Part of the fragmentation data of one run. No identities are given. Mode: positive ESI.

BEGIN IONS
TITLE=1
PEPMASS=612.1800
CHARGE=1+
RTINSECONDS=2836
420.9933 14
417.0324 8
402.9810 17
357.0672 100
356.0704 35
355.0693 61
346.9738 9
345.9753 6
344.9763 7
301.0587 24
300.0623 13
299.0611 25
287.0061 45
286.0092 24
285.0092 59
283.0475 10
282.0512 7
281.0508 18
268.9787 6
241.0915 9
240.0944 8
239.0947 25
223.0808 20
222.0840 8
221.0840 39
167.0549 9
149.0447 31
91.0574 16
END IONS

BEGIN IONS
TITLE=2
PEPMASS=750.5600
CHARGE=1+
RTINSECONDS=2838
705.6618 2
602.8356 2
586.1780 2
495.2359 3
387.2889 15
383.1377 3
364.2578 4
361.2725 4
327.0676 3
285.3385 3
187.0814 9
186.0777 44
185.0768 42
184.0732 100
131.0847 3
93.0708 3
91.0546 3
END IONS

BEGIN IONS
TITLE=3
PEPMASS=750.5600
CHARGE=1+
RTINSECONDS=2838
732.5440 30
707.7161 2
663.5350 2
609.5104 18
392.2703 57
390.2609 62
387.2614 46
366.3113 3
365.1710 3
364.2474 100
361.3253 15
359.2592 18
266.2439 3
187.0390 7
186.0185 40
185.0110 41
184.0022 83
END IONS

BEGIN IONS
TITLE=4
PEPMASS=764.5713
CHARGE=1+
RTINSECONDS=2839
631.5280 2
387.2893 11
327.0561 2
186.0774 5
185.0770 8
184.0732 36
102.1278 100
102.0920 2
END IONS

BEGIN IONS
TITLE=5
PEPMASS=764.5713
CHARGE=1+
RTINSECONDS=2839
746.6701 23
663.4493 8
623.5642 36
579.6597 7
406.3353 12
404.4083 11
392.3118 16
388.2653 2
387.2862 52
378.2921 100
373.3558 5
361.3430 2
359.3771 3
186.1148 7
185.0231 9
184.0410 30
END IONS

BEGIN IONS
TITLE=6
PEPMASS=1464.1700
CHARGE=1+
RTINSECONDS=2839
1405.2538 7
929.6862 4
927.7993 3
901.7765 6
760.6703 10
758.7170 4
746.6536 100
745.7428 3
744.6224 24
734.6813 5
732.6478 11
720.6376 40
719.5580 3
718.6179 55
END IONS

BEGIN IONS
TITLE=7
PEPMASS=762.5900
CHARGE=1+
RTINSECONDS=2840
577.6267 4
378.2872 3
186.0278 11
185.0127 28
184.0349 100
END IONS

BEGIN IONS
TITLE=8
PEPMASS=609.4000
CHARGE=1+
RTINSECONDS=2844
553.3334 10
497.2713 100
496.2689 51
495.2585 9
441.2090 39
440.2064 31
439.2027 4
385.1460 6
384.1435 7
END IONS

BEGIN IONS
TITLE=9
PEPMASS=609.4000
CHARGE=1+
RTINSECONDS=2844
553.9777 4
553.3425 100
552.3782 23
497.2814 10
496.2896 5
355.0642 27
END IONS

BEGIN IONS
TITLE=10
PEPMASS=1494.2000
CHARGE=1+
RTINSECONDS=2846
1435.2281 7
931.7140 6
930.7301 7
929.6956 3
774.7543 7
773.6698 7
772.6712 4
762.7661 8
761.7288 15
760.6525 8
749.7003 3
748.6484 50
747.6620 100
746.6677 53
722.6946 3
721.6714 7
720.6351 6
END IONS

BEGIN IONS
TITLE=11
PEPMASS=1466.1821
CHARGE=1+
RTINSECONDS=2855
1407.2917 6
929.7032 9
903.7084 6
760.6639 15
748.6627 3
747.7604 5
746.6353 100
734.7454 16
721.8430 4
720.6602 86
720.0403 5
END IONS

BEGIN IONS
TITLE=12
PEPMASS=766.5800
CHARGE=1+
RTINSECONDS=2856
723.5201 6
707.5430 26
626.4553 2
625.5709 100
611.6647 2
526.4266 3
378.2625 2
184.0146 26
END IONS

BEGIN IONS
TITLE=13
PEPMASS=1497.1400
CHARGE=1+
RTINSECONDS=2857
1438.3552 10
1437.5328 5
932.7565 6
931.7219 6
930.9153 5
901.6484 6
794.6539 6
790.7922 7
777.7245 9
776.8513 12
775.7875 18
774.7157 13
764.8409 5
763.7035 24
762.7784 20
761.7089 12
751.6124 25
750.7593 47
749.7216 100
748.6995 86
747.8194 56
746.7096 14
736.6287 7
734.7146 7
723.8234 7
722.6842 44
721.6824 35
720.8536 9
END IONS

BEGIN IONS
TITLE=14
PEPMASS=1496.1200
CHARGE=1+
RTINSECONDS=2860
1437.2343 13
932.7596 8
931.8308 6
930.9044 4
833.7974 3
788.7548 2
776.7165 9
775.6531 18
774.7012 11
773.8458 4
764.7037 4
763.7181 15
762.6771 16
761.6667 12
760.6726 7
750.6308 30
749.6298 72
748.6440 100
747.6606 73
746.7060 22
736.6478 4
735.7196 6
734.6370 4
724.6334 3
723.6521 7
722.6644 18
721.7029 20
720.7354 7
END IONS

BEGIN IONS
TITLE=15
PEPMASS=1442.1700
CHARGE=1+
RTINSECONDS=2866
1383.2382 8
905.7103 6
904.7532 5
903.6953 4
736.6578 10
735.6425 13
734.6750 8
722.6499 53
721.6533 100
720.6438 55
END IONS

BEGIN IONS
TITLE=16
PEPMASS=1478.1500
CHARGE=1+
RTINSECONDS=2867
1419.2467 9
943.7274 3
941.7029 3
929.7550 5
915.7206 6
903.7935 2
901.7933 2
774.6300 6
772.6912 10
760.6705 42
759.5934 4
758.6472 22
747.6282 4
746.6320 100
744.7844 7
734.6274 11
733.7310 3
732.6238 68
720.6003 35
718.7267 33
718.0786 2
706.6963 5
END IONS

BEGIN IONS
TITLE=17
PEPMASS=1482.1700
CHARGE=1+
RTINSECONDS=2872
1423.1021 12
945.7306 11
944.7323 8
943.7301 4
930.8574 2
919.8168 2
905.7234 2
904.7710 3
845.5784 2
776.6454 8
775.7278 20
774.6917 10
763.7267 2
762.6429 47
761.6440 84
760.6412 40
750.5911 3
749.7852 6
748.6347 19
747.6492 31
746.7165 16
736.7253 15
735.6055 25
734.6252 18
722.6181 57
721.6296 100
720.6488 66
END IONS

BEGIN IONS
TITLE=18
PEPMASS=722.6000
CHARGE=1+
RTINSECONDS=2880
186.0777 11
185.0770 26
184.0733 100
END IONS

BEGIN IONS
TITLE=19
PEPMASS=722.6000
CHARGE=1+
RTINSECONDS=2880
663.4769 7
186.0467 12
185.0220 29
184.0111 100
END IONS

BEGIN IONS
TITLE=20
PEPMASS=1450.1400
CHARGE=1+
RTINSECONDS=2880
1431.8562 7
1391.2019 18
1154.3253 4
943.8188 6
930.6650 75
929.7988 25
928.6764 5
915.8889 7
913.6937 5
901.8383 7
849.8030 7
828.7107 8
774.9429 6
761.8154 5
760.7404 8
758.4188 6
747.6638 100
746.7121 95
744.7821 16
732.7570 85
730.6786 20
720.6901 26
718.7189 76
706.7264 35
706.0289 7
704.6118 69
703.6000 33
690.7071 13
END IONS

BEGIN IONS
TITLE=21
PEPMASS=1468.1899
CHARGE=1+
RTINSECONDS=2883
1409.2415 12
931.8451 7
930.7762 10
905.7950 6
904.8143 8
903.7793 2
762.6522 9
761.6862 14
760.7603 9
748.6484 58
747.6735 100
746.6541 50
736.7207 8
735.7387 11
734.7620 11
722.6274 48
721.6462 88
720.6415 57
END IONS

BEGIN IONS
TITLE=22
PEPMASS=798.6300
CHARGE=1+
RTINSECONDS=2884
755.5695 33
675.6139 4
664.5305 2
657.5967 7
186.0549 4
185.0334 17
184.0504 100
END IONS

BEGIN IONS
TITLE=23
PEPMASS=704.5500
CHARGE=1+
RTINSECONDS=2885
366.2671 4
365.2644 8
364.2605 6
341.2954 29
340.2925 41
339.2891 26
267.2879 5
266.2841 4
185.0768 10
184.0732 100
135.1167 2
121.1012 2
95.0855 3
END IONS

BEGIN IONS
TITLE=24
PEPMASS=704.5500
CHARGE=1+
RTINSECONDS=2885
686.6008 32
563.5742 6
392.2857 3
391.2782 5
390.2905 3
366.2686 61
365.2668 100
364.2743 66
341.2891 17
340.3035 27
339.2876 15
185.0092 2
184.0319 16
END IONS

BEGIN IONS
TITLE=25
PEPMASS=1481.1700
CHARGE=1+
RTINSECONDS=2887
1422.1484 13
944.7761 12
943.7482 6
918.8678 3
904.9050 3
904.0883 3
775.6908 13
774.6788 8
761.7103 69
760.6038 57
749.8120 5
748.6761 6
747.7044 28
746.6540 21
735.7391 19
734.6180 27
733.5862 2
722.7455 4
721.6212 88
720.6428 100
END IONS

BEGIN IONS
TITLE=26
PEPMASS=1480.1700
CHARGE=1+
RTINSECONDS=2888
1421.2563 7
943.7604 11
917.8221 5
903.7899 5
884.6294 3
845.7977 3
805.8132 2
774.7018 9
773.7337 2
762.5931 3
761.6220 9
760.6224 90
759.7042 3
748.7482 5
747.8541 10
746.7018 38
734.6902 27
733.6282 7
732.6680 4
722.5981 2
721.6233 5
720.6108 100
719.9100 5
718.7131 3
END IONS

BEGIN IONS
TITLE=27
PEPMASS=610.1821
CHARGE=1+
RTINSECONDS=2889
498.2744 3
419.9954 7
418.9959 5
416.0369 8
415.0375 4
401.9839 10
400.9848 5
356.0702 100
355.0699 73
345.9779 5
344.9750 5
300.0622 16
299.0618 20
286.0093 23
285.0095 39
282.0519 9
281.0506 10
268.9768 3
267.0009 2
240.0959 7
239.0953 15
222.0848 13
221.0844 28
167.0549 4
149.0446 15
91.0576 6
END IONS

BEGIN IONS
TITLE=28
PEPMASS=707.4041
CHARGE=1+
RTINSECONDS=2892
690.2874 51
688.8473 3
609.6082 3
566.5464 5
351.3073 82
333.3094 20
321.9651 25
184.9670 13
183.9715 100
END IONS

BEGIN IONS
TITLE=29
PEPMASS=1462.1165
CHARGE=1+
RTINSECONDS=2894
1413.4473 2
1403.5660 5
1402.9092 5
953.6324 2
941.6736 2
929.8431 5
927.7307 3
925.7521 4
903.6261 4
842.4993 6
802.2836 3
772.7735 11
770.8353 4
760.7400 11
758.6722 25
747.3466 2
746.6957 50
745.5470 3
744.7131 100
742.7222 11
732.6761 6
730.6252 3
720.7202 17
719.8358 4
718.6538 80
716.6206 31
703.8010 4
692.6525 10
END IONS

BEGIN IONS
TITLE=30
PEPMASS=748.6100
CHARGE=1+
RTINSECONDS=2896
385.2794 3
364.2554 7
186.0537 11
185.0291 31
184.0405 100
END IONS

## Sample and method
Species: Homo sapiens
MS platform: LTQ Orbitrap Velos
Study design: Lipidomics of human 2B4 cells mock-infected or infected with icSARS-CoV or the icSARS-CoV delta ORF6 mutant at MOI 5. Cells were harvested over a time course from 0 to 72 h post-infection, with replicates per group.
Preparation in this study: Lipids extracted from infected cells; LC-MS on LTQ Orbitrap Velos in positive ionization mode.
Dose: MOI 5
Material: cells
Treatment: mock infection
Time: 72 h post-infection
Strain: 2B4
Method: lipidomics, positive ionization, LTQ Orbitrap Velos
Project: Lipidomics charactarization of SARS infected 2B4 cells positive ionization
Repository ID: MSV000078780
